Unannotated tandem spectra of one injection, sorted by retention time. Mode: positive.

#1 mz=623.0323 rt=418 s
ions = [(540.0058, 10000), (623.0308, 8169), (477.9856, 3944), (558.0189, 3106), (475.9925, 2404), (393.9720, 2218), (455.9900, 1944), (415.9731, 1639), (331.9570, 1614), (413.9793, 1552), (289.9446, 1429), (541.0076, 1072), (457.9862, 1004), (351.9600, 892), (269.9403, 798), (411.9842, 701), (329.9604, 693), (287.9468, 680), (311.9437, 658), (395.9646, 644), (333.9511, 576), (373.9650, 567), (290.9196, 542), (267.9432, 540), (353.9510, 539), (559.0192, 534), (274.9333, 486), (478.9899, 486)]

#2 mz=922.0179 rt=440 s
ions = [(922.0167, 10000), (301.1477, 2544), (146.9830, 2130), (804.5563, 1182), (184.0675, 822), (805.4933, 720), (806.5765, 673), (502.3497, 587), (302.0803, 540), (914.4254, 533), (302.1395, 525), (321.1737, 525), (391.1993, 525)]

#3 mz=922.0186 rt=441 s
ions = [(922.0218, 10000), (745.4779, 1163), (184.0744, 1014), (337.2761, 710), (804.5258, 710), (200.9431, 615), (146.9879, 609), (324.9693, 548), (104.1034, 527), (361.2537, 521), (805.6047, 514), (621.4628, 500), (225.0499, 493), (325.0086, 493), (325.0438, 480), (600.5115, 480), (226.9630, 473), (301.1455, 453)]

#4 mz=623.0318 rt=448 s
ions = [(540.0056, 10000), (623.0315, 9155), (477.9891, 4212), (558.0157, 3004), (475.9937, 2630), (455.9849, 2239), (393.9633, 2136), (415.9675, 1950), (351.9577, 1510), (413.9753, 1506), (331.9557, 1340), (541.0154, 1340), (289.9477, 1126), (457.9809, 1118), (329.9622, 826), (204.9742, 739), (373.9644, 739), (125.9925, 725), (269.9410, 710), (353.9573, 611), (287.9429, 605), (559.0269, 598), (371.9737, 554), (395.9692, 552), (311.9474, 499), (352.9442, 497), (539.8964, 442), (349.9598, 429)]

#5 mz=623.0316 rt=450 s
ions = [(623.0341, 10000), (540.0065, 9724), (477.9857, 4395), (558.0189, 3454), (455.9907, 2733), (475.9889, 2530), (393.9689, 2414), (413.9767, 1617), (541.0157, 1316), (289.9413, 1192), (415.9655, 1144), (331.9419, 988), (351.9588, 901), (184.0698, 890), (457.9872, 734), (353.9515, 727), (539.8964, 689), (411.9816, 579), (333.9494, 541), (269.9424, 528), (391.9509, 513), (288.9242, 503), (559.0197, 503), (245.9403, 498), (283.2454, 475), (478.9928, 470), (329.9526, 465), (540.9617, 463)]

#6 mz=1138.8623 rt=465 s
ions = [(780.5509, 10000), (781.5545, 5547), (721.4772, 3127), (597.4816, 1603), (782.5597, 1349), (146.9825, 1236), (722.4819, 1179), (184.0736, 696), (598.4738, 502), (575.5047, 467), (723.4940, 445), (721.3757, 291), (780.3333, 280), (781.3972, 272), (783.5719, 244)]

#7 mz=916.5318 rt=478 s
ions = [(780.5496, 10000), (721.4840, 3882), (781.5684, 3606), (597.4911, 2822), (146.9823, 2695), (597.4597, 2546), (781.5191, 1990), (722.4714, 1899), (598.4897, 1528), (721.3767, 1337), (575.4987, 1312), (325.0065, 1306), (576.5132, 1138), (782.5489, 1078), (723.4813, 1000), (184.0726, 809), (465.2311, 713), (783.5703, 701), (719.4636, 671), (577.5370, 587), (597.2758, 587), (806.5617, 569), (146.9513, 533), (597.3205, 533), (781.4338, 485), (599.4930, 479), (441.1904, 437), (782.4837, 432)]

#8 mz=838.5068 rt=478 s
ions = [(184.0710, 10000), (780.5557, 8911), (146.9825, 5483), (835.5752, 4277), (836.5918, 3342), (597.4816, 3284), (721.4767, 3181), (781.5510, 2729), (575.4984, 1942), (721.4327, 1510), (722.4755, 1484), (776.6014, 1484), (836.5027, 1284), (652.5949, 1226), (777.6031, 1129), (598.4683, 1116), (778.5836, 1071), (598.5035, 1052), (782.5409, 903), (653.6143, 891), (722.4319, 871), (654.6208, 864), (185.0814, 851), (836.4669, 851), (652.5425, 703), (834.5661, 684), (654.5650, 645), (779.6227, 613)]

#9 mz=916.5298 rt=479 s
ions = [(780.5496, 10000), (146.9805, 8970), (721.4672, 4504), (781.5618, 3274), (597.4794, 2986), (575.4917, 2159), (598.4804, 1987), (184.0728, 1932), (722.4818, 1722), (722.4340, 1536), (782.5710, 1520), (164.9912, 1372), (780.4066, 1185), (576.4614, 1161), (597.4207, 850), (263.2303, 834), (281.0146, 701), (721.3756, 670), (146.9215, 639), (758.5679, 623), (147.9793, 585), (239.2204, 585), (214.0712, 561), (315.0002, 553), (325.0039, 546), (575.4243, 538), (837.5685, 538)]

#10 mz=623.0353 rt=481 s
ions = [(540.0079, 10000), (623.0300, 9345), (477.9942, 3563), (558.0172, 3367), (393.9697, 2963), (455.9848, 2715), (475.9931, 2603), (415.9772, 1978), (331.9613, 1674), (457.9767, 1625), (541.0136, 1497), (413.9793, 1008), (395.9595, 914), (373.9630, 880), (289.9454, 775), (414.9468, 737), (333.9557, 726), (274.9306, 696), (269.9402, 688), (351.9604, 669), (289.9193, 647), (287.9465, 613), (493.9989, 606), (353.9590, 598), (309.9429, 583), (475.9276, 568), (559.0190, 541), (478.9916, 530)]

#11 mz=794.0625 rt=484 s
ions = [(184.0723, 10000), (146.9809, 2625), (780.5510, 2539), (781.5602, 1587), (721.4719, 1580), (597.4897, 1272), (747.4843, 903), (623.4786, 753), (575.5002, 738), (782.5712, 703), (598.4897, 697), (185.0767, 645), (792.5338, 599), (621.4821, 565), (737.4399, 518), (613.4833, 511), (758.5596, 363), (162.9565, 361), (750.5564, 351), (733.4901, 346), (624.5062, 331), (745.4719, 312), (722.5043, 297), (747.4181, 292), (746.4940, 288), (738.4674, 253), (186.0777, 249), (780.3947, 248)]

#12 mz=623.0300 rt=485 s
ions = [(623.0252, 10000), (540.0034, 8986), (477.9851, 6777), (558.0194, 4257), (455.9839, 3371), (475.9908, 3312), (393.9472, 2062), (413.9722, 2048), (415.9836, 1551), (331.9506, 1368), (291.9400, 1270), (457.9885, 1250), (539.8848, 1127), (478.9884, 1103), (540.9993, 1068), (287.9367, 1058), (477.9363, 940), (351.9720, 871), (559.0213, 817), (494.0102, 743), (288.9445, 709), (311.9296, 664), (329.9546, 645), (456.9867, 620), (311.9561, 591), (292.9013, 581), (290.9216, 576), (190.9740, 566)]

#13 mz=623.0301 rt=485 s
ions = [(540.0065, 10000), (623.0333, 8953), (477.9867, 4452), (558.0162, 3570), (455.9898, 2638), (393.9675, 2025), (415.9632, 1876), (541.0078, 1358), (331.9575, 1340), (475.9940, 1324), (413.9790, 1306), (204.9751, 1168), (287.9557, 909), (291.9388, 872), (351.9487, 843), (289.9402, 781), (373.9549, 752), (457.9869, 711), (290.9357, 697), (311.9454, 694), (477.9005, 694), (391.9675, 679), (478.9839, 664), (269.9297, 642), (411.9823, 638), (477.0021, 591), (559.0047, 587), (184.0676, 577)]

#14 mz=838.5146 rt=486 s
ions = [(780.5519, 10000), (146.9818, 8325), (184.0731, 7876), (597.4799, 4648), (721.4868, 4163), (781.5464, 3286), (722.4826, 2632), (575.5012, 2571), (652.5979, 2234), (598.4785, 1788), (778.6132, 1450), (653.6015, 1377), (652.5609, 1329), (723.4927, 1168), (776.5922, 1161), (780.4543, 1161), (623.4918, 1127), (654.5955, 972), (576.5004, 958), (185.0753, 931), (806.5626, 904), (721.4255, 897), (836.6691, 864), (184.0265, 817), (779.6307, 797), (777.5955, 776), (655.6017, 756), (600.4753, 715)]

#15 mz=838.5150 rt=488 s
ions = [(184.0728, 10000), (146.9824, 9136), (780.5578, 6562), (597.4859, 5293), (781.5555, 4297), (721.4733, 3135), (575.5062, 2764), (652.5970, 1865), (781.4730, 1680), (835.6281, 1438), (653.6039, 1287), (778.6223, 1259), (598.5041, 1230), (776.5817, 1112), (185.0800, 1062), (598.4635, 1056), (722.4667, 1011), (654.6168, 983), (576.4933, 944), (184.0362, 724), (835.6860, 714), (780.4475, 663), (771.5043, 646), (164.9922, 640), (597.3800, 640), (652.5396, 607), (104.1102, 584), (777.6036, 584)]

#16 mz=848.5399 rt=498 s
ions = [(146.9818, 10000), (780.5497, 8188), (721.4796, 5415), (597.4871, 4861), (781.5550, 3779), (184.0724, 2712), (598.4869, 1991), (722.4813, 1907), (575.5089, 1719), (782.5407, 1445), (575.4376, 744), (723.4972, 682), (576.5076, 615), (599.4807, 591), (723.4670, 579), (147.9814, 482), (577.5233, 478), (465.2461, 461), (502.3343, 456), (465.1989, 432), (164.9915, 363), (780.3882, 353), (441.2336, 312), (146.9447, 276), (576.4386, 264), (598.3929, 264), (123.1173, 255), (748.5100, 252)]

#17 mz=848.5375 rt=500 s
ions = [(146.9810, 10000), (780.5449, 9351), (721.4742, 5479), (597.4828, 5127), (781.5549, 4209), (575.5005, 2529), (598.4829, 2494), (184.0712, 2469), (722.4809, 2201), (782.5446, 1154), (576.5112, 975), (597.4075, 934), (723.4796, 809), (599.4992, 803), (147.9883, 458), (465.2434, 447), (575.4380, 447), (597.3613, 442), (599.4647, 394), (722.3951, 364), (164.9943, 362), (598.4095, 359), (502.3456, 321), (478.3428, 313), (465.2179, 295), (723.4178, 289), (524.2943, 276), (721.3400, 276)]

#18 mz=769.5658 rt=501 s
ions = [(184.0726, 10000), (758.5666, 1112), (146.9825, 951), (721.4802, 715), (185.0761, 551), (597.4849, 512), (759.5670, 487), (722.4834, 467), (598.4847, 254), (575.4843, 211)]

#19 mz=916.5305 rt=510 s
ions = [(780.5485, 10000), (146.9816, 5752), (597.4799, 4417), (721.4767, 3684), (781.5459, 3679), (598.4811, 1611), (722.4872, 1589), (575.4954, 1560), (782.5590, 1072), (782.5261, 911), (599.4927, 839), (576.5093, 835), (325.0026, 742), (723.4669, 619), (780.3721, 551), (478.3436, 445), (524.2976, 432), (147.9833, 407), (781.2421, 403), (164.9860, 360), (722.3745, 356), (502.3898, 331), (623.5241, 331), (614.8107, 327), (848.4862, 309), (598.3085, 301), (362.9162, 297), (806.5410, 297)]

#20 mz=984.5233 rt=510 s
ions = [(780.5519, 10000), (781.5533, 4116), (721.4746, 2072), (146.9797, 1965), (597.4911, 1449), (722.4832, 1255), (782.5551, 1154), (184.0741, 1029), (807.5662, 831), (806.5621, 706), (598.4902, 697), (722.4421, 605), (623.5046, 591), (599.4872, 563), (146.9541, 494), (781.4728, 457), (780.3998, 383), (783.5452, 378), (747.5090, 374), (313.0826, 355), (577.5222, 332)]

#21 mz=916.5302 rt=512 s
ions = [(780.5496, 10000), (146.9805, 7329), (721.4773, 6240), (597.4742, 5537), (781.5570, 4324), (598.4908, 1968), (722.4785, 1880), (575.4699, 1315), (782.5325, 1111), (324.9885, 1073), (575.5104, 940), (97.0967, 908), (723.4794, 838), (721.3705, 705), (305.9854, 698), (848.4813, 648), (575.4174, 571), (598.4268, 540), (576.5010, 533), (284.0138, 521), (326.0382, 502), (184.0630, 495), (781.4283, 482), (308.9846, 451), (465.2513, 451), (598.5584, 438)]

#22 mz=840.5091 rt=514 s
ions = [(146.9809, 10000), (780.5551, 7974), (597.4831, 6011), (721.4901, 5576), (781.5701, 4932), (184.0740, 4451), (722.4713, 2947), (654.6110, 2395), (598.4698, 1998), (575.5063, 1830), (721.4069, 1622), (778.5916, 1213), (576.5007, 1097), (782.5166, 974), (146.9416, 961), (781.4676, 941), (782.5580, 922), (837.6819, 902), (655.5978, 895), (226.9601, 883), (310.9279, 876), (779.6096, 792), (780.3926, 792), (599.4968, 759), (226.9390, 753), (838.5145, 753), (441.2442, 740), (200.9544, 681)]

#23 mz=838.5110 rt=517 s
ions = [(184.0737, 10000), (146.9824, 9175), (780.5624, 8208), (597.4896, 7051), (721.4814, 4436), (781.5557, 3848), (776.6130, 2676), (652.5862, 2211), (778.5929, 2056), (598.4844, 1909), (654.6005, 1694), (653.6206, 1606), (598.4467, 1555), (575.4730, 1533), (226.9473, 1437), (722.4850, 1429), (653.5474, 1289), (655.6093, 1172), (777.5822, 1157), (779.6157, 1135), (722.3911, 1127), (780.3889, 1069), (597.3713, 1054), (656.6190, 1031), (576.5038, 1024), (806.5810, 1010), (782.5526, 988), (653.5142, 980)]

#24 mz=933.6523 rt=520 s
ions = [(933.6512, 10000), (146.9820, 2019), (806.5474, 1533), (747.4944, 1471), (780.5431, 1365), (623.5079, 1196), (807.5795, 1035), (184.0674, 922), (228.2058, 860), (226.9547, 854), (748.4291, 748), (598.4645, 729), (305.9814, 654), (781.5452, 641), (747.3923, 604), (721.5122, 592), (623.4582, 586), (805.5564, 548), (410.7736, 542), (597.5073, 517), (543.5222, 486), (547.4302, 474), (781.4864, 474), (477.9495, 449), (158.9606, 430), (748.5401, 430), (216.9257, 417), (306.9747, 417)]

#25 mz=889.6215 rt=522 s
ions = [(889.6246, 10000), (146.9816, 899), (832.6021, 462), (832.5729, 426), (806.5847, 348), (226.9524, 327), (780.5940, 297), (760.5170, 270), (748.4923, 264), (830.5772, 258), (184.0518, 249), (623.4941, 249), (184.0761, 237), (412.8644, 234), (647.4859, 234), (636.5089, 228), (753.5826, 228), (780.5635, 228), (234.0372, 225), (640.5980, 225), (818.5463, 222), (404.8490, 219), (747.4807, 219), (324.9777, 213), (331.2917, 213), (747.5388, 210), (200.9463, 204), (420.8932, 204)]

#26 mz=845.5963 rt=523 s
ions = [(845.5924, 10000), (780.5493, 3674), (146.9813, 1954), (721.4777, 1844), (597.4846, 1548), (781.5546, 1085), (575.5056, 1055), (184.0746, 936), (722.4777, 639), (598.4881, 450), (782.5507, 423), (576.5204, 316), (597.3934, 302), (465.2269, 268), (239.2303, 242), (576.4747, 216), (227.1887, 214), (720.5466, 188), (722.3680, 186), (722.4150, 184), (806.4747, 175), (575.4094, 169), (200.1816, 165), (659.4932, 155), (780.3357, 153), (556.7559, 151), (446.9072, 147), (666.6337, 145)]

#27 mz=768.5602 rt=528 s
ions = [(184.0733, 10000), (146.9809, 3618), (585.4880, 1420), (768.5638, 1044), (709.4802, 1014), (185.0733, 959), (563.5006, 920), (586.4895, 522), (597.4720, 485), (226.9576, 415), (710.4921, 415), (200.9508, 378), (158.9642, 370), (721.4662, 338), (218.9198, 321), (598.4707, 301), (601.5315, 298), (341.3061, 266), (342.3107, 264), (627.5189, 258), (96.0927, 239), (586.5475, 234), (123.1201, 211), (148.0129, 209), (759.5956, 206), (124.9947, 201), (441.2324, 201), (575.5115, 201)]

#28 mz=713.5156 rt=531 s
ions = [(713.5179, 10000), (135.0039, 748), (216.9249, 669), (200.9526, 580), (433.2249, 555), (226.9505, 515), (232.9066, 475), (236.0049, 391), (140.0473, 386), (375.1906, 371), (513.3591, 342)]

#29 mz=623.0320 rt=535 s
ions = [(540.0090, 10000), (623.0368, 9077), (558.0167, 4230), (455.9837, 2916), (393.9738, 2611), (216.9182, 2257), (413.9732, 2235), (477.9982, 2149), (541.0115, 1944), (125.9925, 1660), (226.9534, 1575), (289.9373, 1497), (475.9846, 1433), (557.9708, 1114), (331.9428, 1064), (415.9606, 1050), (309.9487, 979), (290.9322, 957), (371.9585, 957), (158.9634, 865), (479.0036, 851), (394.9869, 844), (184.8928, 816), (457.9902, 773), (248.9799, 759), (352.9425, 731), (267.9479, 702), (354.9388, 695)]

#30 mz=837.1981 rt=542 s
ions = [(184.0718, 10000), (837.2043, 7207), (146.9808, 3794), (355.0694, 2551), (239.0931, 1659), (226.9480, 1638), (356.0656, 1617), (780.5384, 1570), (299.0603, 1340), (357.0605, 1245), (168.0537, 1135), (185.0755, 1132), (597.4907, 1057), (652.5930, 1030), (721.4731, 1030), (781.5482, 961), (776.5851, 920), (654.6088, 879), (184.0393, 780), (721.4204, 691), (778.6082, 681), (301.0515, 663), (598.4776, 663), (360.0305, 660), (299.0281, 636), (300.0646, 626), (167.0544, 612), (722.4941, 595)]

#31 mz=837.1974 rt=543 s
ions = [(837.2007, 10000), (184.0737, 6128), (146.9827, 1925), (239.0949, 1698), (226.9489, 1669), (299.0576, 1600), (780.5430, 1565), (356.0711, 1248), (597.4737, 1140), (167.0527, 1085), (359.0238, 1041), (357.0673, 1034), (225.0400, 950), (721.4747, 889), (654.6095, 780), (355.0694, 721), (652.5981, 701), (285.0058, 642), (776.6055, 635), (781.5471, 627), (300.0554, 618), (360.0277, 618), (361.0251, 608), (301.0692, 573), (778.6165, 554), (768.5135, 549), (240.0914, 541), (185.0746, 517)]

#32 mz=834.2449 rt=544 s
ions = [(355.0670, 10000), (184.0732, 8711), (299.0597, 6738), (239.0925, 6235), (356.0685, 3491), (359.0270, 3325), (167.0551, 2751), (225.0432, 2505), (357.0624, 2372), (146.9805, 2284), (300.0644, 2031), (415.0306, 1427), (301.0556, 1412), (285.0068, 1389), (149.0442, 1109), (649.5244, 1055), (429.0902, 1044), (344.9728, 1041), (373.0739, 1023), (221.0774, 974), (226.9507, 959), (241.0967, 916), (240.0980, 869), (360.0332, 817), (773.5143, 817), (185.0769, 812), (281.0413, 787), (430.0863, 773)]

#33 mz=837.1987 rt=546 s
ions = [(837.2000, 10000), (184.0723, 2386), (239.0957, 1606), (355.0692, 1598), (299.0614, 1271), (357.0652, 1265), (356.0681, 1121), (167.0550, 945), (300.0660, 802), (359.0316, 751), (226.9465, 726), (146.9828, 703), (780.5543, 637), (240.0954, 584), (361.0277, 581), (301.0618, 486), (225.0427, 450), (241.0902, 448), (597.4890, 438), (221.0831, 403), (652.6171, 380), (358.0631, 349), (360.0260, 334), (781.5488, 328), (216.9244, 327), (721.4896, 316), (168.0560, 304), (149.0437, 290)]

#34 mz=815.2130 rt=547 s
ions = [(184.0727, 10000), (355.0696, 6211), (299.0565, 4053), (239.0907, 2402), (356.0681, 2023), (167.0556, 1602), (225.0428, 1595), (415.0356, 1588), (357.0657, 1466), (359.0280, 1414), (300.0615, 1364), (185.0760, 1055), (285.0119, 1008), (429.0860, 929), (373.0670, 861), (240.0931, 720), (360.0256, 627), (416.0396, 614), (221.0874, 608), (226.9553, 499), (301.0663, 488), (184.0309, 473), (430.0904, 460), (344.9805, 428), (241.0937, 407), (286.0052, 392), (374.0816, 385), (303.0150, 377)]

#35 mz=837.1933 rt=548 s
ions = [(837.1952, 10000), (355.0691, 1539), (184.0711, 1437), (239.0946, 1411), (299.0605, 1197), (356.0678, 1193), (357.0610, 958), (301.0578, 755), (167.0548, 718), (226.9526, 673), (146.9822, 641), (240.0919, 631), (300.0575, 618), (241.0887, 439), (225.0426, 424), (780.5568, 406), (285.0099, 380), (360.0240, 356), (359.0242, 354), (361.0291, 344), (780.5259, 340), (358.0666, 337), (721.4709, 286), (781.5606, 262), (597.4838, 227), (415.0384, 225), (373.0742, 213), (302.0605, 206)]

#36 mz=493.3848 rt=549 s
ions = [(381.2594, 10000), (493.3806, 8442), (269.1324, 3315), (382.2627, 1490), (184.8925, 1462), (223.1235, 709), (226.9505, 692), (269.0965, 659), (381.1718, 558), (270.1374, 536), (218.9196, 525), (213.1507, 486), (242.8383, 452), (382.1758, 435), (120.9870, 418), (226.8909, 413)]

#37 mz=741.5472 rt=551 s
ions = [(741.5468, 10000), (216.9228, 3611), (200.9516, 1934), (226.9443, 1698), (184.0709, 1639), (158.9642, 1273), (270.9731, 1064), (284.8998, 1052), (603.5126, 817), (336.9308, 757), (260.9501, 718), (276.8863, 686), (208.8749, 581), (353.9227, 568), (206.8930, 555), (402.8283, 490), (394.8895, 483), (287.9105, 477), (269.9416, 464), (707.3546, 464), (497.3665, 457), (164.0114, 444), (273.9693, 444)]

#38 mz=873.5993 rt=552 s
ions = [(806.5740, 10000), (355.0667, 8174), (807.5670, 4441), (226.9512, 4434), (299.0580, 3882), (239.0965, 3779), (747.4869, 2583), (373.0707, 2339), (357.0680, 2120), (808.5827, 1844), (356.0694, 1646), (807.4962, 1504), (216.9211, 1356), (415.0290, 1272), (218.9180, 977), (472.8848, 906), (300.0540, 900), (748.5099, 867), (430.0965, 823), (240.0952, 816), (416.0392, 816), (352.9049, 803), (430.9095, 803), (362.9312, 790), (356.0046, 765), (808.4821, 752), (164.9928, 739), (429.0748, 739)]

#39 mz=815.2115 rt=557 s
ions = [(184.0729, 10000), (355.0674, 9019), (299.0591, 5610), (239.0941, 5068), (167.0534, 4785), (225.0415, 3586), (359.0270, 3162), (356.0701, 2949), (285.0071, 2656), (200.9529, 1785), (226.9456, 1678), (303.0159, 1417), (240.0856, 1381), (415.0370, 1288), (300.0661, 1226), (301.0540, 1140), (149.0468, 1071), (357.0615, 1023), (216.9234, 985), (168.0503, 927), (373.0706, 889), (416.0323, 865), (418.9768, 858), (185.0723, 793), (360.0347, 748), (221.0826, 718), (226.0431, 683), (358.0634, 666)]

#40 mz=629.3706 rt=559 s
ions = [(629.3661, 10000), (200.9519, 1260), (218.9239, 1163), (216.9228, 1138), (244.9844, 881), (158.9704, 784), (226.9458, 732), (270.9789, 527), (352.8935, 527), (134.9952, 482), (223.8810, 482)]

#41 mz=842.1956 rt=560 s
ions = [(839.1956, 10000), (840.1935, 9839), (838.2034, 6079), (226.9521, 2107), (842.1873, 2002), (839.0851, 1389), (146.9810, 1162), (840.0596, 990), (216.9238, 935), (781.5494, 894), (839.0320, 818), (200.9531, 641), (597.4570, 607), (780.5592, 583), (430.9158, 486), (839.9799, 392), (243.9425, 385), (838.0160, 352), (782.5557, 344), (721.4948, 332), (597.4167, 285), (312.9608, 268), (598.4832, 263), (780.4962, 251), (722.4462, 220), (284.9080, 213), (420.8628, 208), (722.4926, 206)]

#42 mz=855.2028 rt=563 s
ions = [(855.1987, 10000), (853.1758, 3440), (226.9582, 2600), (146.9839, 1688), (797.5005, 1514), (794.5544, 1378), (184.0775, 967), (300.0699, 911), (158.9624, 903), (673.5037, 848), (135.0019, 832), (611.5071, 800), (216.9192, 792), (794.5185, 784), (378.8874, 753), (312.0447, 697), (352.9028, 697), (795.5770, 689), (594.7548, 666), (853.6517, 666), (361.0254, 658), (670.5997, 642), (336.9302, 634), (560.4900, 634), (454.8739, 610), (673.4575, 610), (227.9567, 602), (310.9180, 602)]

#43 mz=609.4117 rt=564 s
ions = [(200.9503, 10000), (270.9778, 2106), (336.9204, 1923), (283.2630, 1837), (218.9203, 1604), (134.9998, 1427), (226.9509, 1343), (569.3961, 1067), (153.0480, 883), (216.9239, 848), (570.3762, 728), (201.9520, 714), (607.4607, 643), (204.0613, 587), (196.1137, 565), (202.9639, 565), (337.1007, 565), (268.9250, 537), (268.8334, 530), (311.2918, 530), (391.3264, 523), (539.4485, 495), (569.3498, 495), (248.9387, 474), (405.3309, 474)]

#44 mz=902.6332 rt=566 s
ions = [(226.9475, 10000), (780.5474, 3904), (569.3798, 3889), (832.6130, 3871), (216.9250, 3384), (837.1666, 2626), (218.8758, 2205), (294.9373, 2121), (833.5848, 2003), (832.5290, 1970), (146.9780, 1936), (768.5466, 1851), (835.6393, 1784), (430.9203, 1734), (769.5569, 1734), (200.9538, 1699), (422.8842, 1667), (666.8580, 1616), (226.9155, 1598), (430.8913, 1582), (227.9551, 1548), (602.5109, 1515), (270.9668, 1481), (599.5009, 1414), (218.9177, 1396), (352.8962, 1396), (569.3293, 1380), (476.9352, 1364)]

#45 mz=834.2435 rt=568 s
ions = [(355.0661, 10000), (299.0609, 6196), (239.0929, 5610), (184.0723, 4482), (356.0697, 3862), (300.0650, 3464), (359.0323, 3374), (225.0432, 3101), (167.0537, 2534), (429.0878, 2477), (357.0649, 2402), (285.0078, 2290), (415.0310, 2050), (226.9492, 1917), (373.0766, 1685), (416.0390, 1619), (301.0525, 1610), (146.9826, 1577), (344.9762, 1577), (281.0482, 1494), (241.0904, 1370), (168.0514, 1361), (240.0944, 1340), (418.9865, 1195), (360.0273, 1141), (649.5171, 1017), (216.9228, 996), (419.9931, 905)]

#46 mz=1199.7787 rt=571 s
ions = [(1199.7762, 10000), (1197.7690, 609), (1197.6758, 247), (795.5655, 231), (1197.5955, 223)]

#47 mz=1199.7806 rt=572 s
ions = [(1199.7770, 10000), (564.2488, 212), (798.5245, 153), (420.8475, 143)]

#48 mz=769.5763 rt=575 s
ions = [(184.0726, 10000), (226.9488, 5337), (158.9675, 1360), (146.9811, 1293), (216.9219, 917), (200.9517, 540), (363.9161, 474), (294.9312, 465), (203.1755, 421), (369.2095, 399), (158.9451, 363), (207.2111, 363), (284.9124, 363), (134.9995, 350), (176.0668, 319), (283.9026, 314), (430.9011, 310)]

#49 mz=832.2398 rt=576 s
ions = [(226.9507, 10000), (184.0748, 4426), (355.0676, 4395), (239.0920, 3550), (146.9837, 3267), (299.0634, 2502), (218.9182, 2405), (216.9180, 2340), (352.8982, 2096), (158.9673, 2072), (773.5056, 1852), (415.0362, 1567), (356.0642, 1300), (649.5060, 1243), (225.0405, 1194), (420.8979, 1161), (359.0288, 1154), (420.8709, 1129), (422.8889, 1121), (176.0706, 1097), (360.0209, 1097), (430.9081, 1064), (357.0766, 1040), (650.5109, 967), (147.0639, 886), (344.8265, 877), (362.9304, 877), (270.9725, 861)]

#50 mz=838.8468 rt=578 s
ions = [(226.9541, 10000), (837.1943, 4285), (430.9132, 3467), (362.9253, 2874), (780.5455, 2101), (158.9633, 1559), (184.0759, 1411), (781.5655, 1366), (216.9179, 1099), (721.5002, 972), (200.9505, 965), (352.8980, 906), (780.4764, 854), (218.9233, 847), (498.8910, 802), (294.9352, 794), (722.4787, 750), (835.6526, 742), (836.6789, 728), (359.0227, 720), (314.9904, 683), (357.0607, 609), (270.9696, 601), (781.5187, 572), (402.8082, 557), (757.8959, 557), (413.9550, 527), (217.9019, 520)]

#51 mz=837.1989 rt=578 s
ions = [(226.9522, 10000), (837.2111, 4382), (184.0747, 3174), (158.9655, 2467), (362.9320, 2288), (597.4919, 2079), (430.9172, 1625), (780.5427, 1476), (200.9466, 1453), (218.9184, 1385), (146.9848, 1296), (355.0664, 1245), (135.0028, 1125), (404.9205, 1103), (721.4816, 1096), (362.8858, 1073), (781.5905, 1013), (216.9241, 1006), (357.0559, 1006), (722.4728, 946), (356.0688, 857), (226.0434, 834), (185.0766, 782), (709.4960, 760), (270.9803, 715), (352.9073, 715), (575.4851, 685), (655.6196, 671)]

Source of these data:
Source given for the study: animalia
Instrument: maXis
Preparation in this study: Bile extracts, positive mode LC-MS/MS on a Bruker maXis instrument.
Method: positive mode LC-MS/MS, maXis
Material: bile
Data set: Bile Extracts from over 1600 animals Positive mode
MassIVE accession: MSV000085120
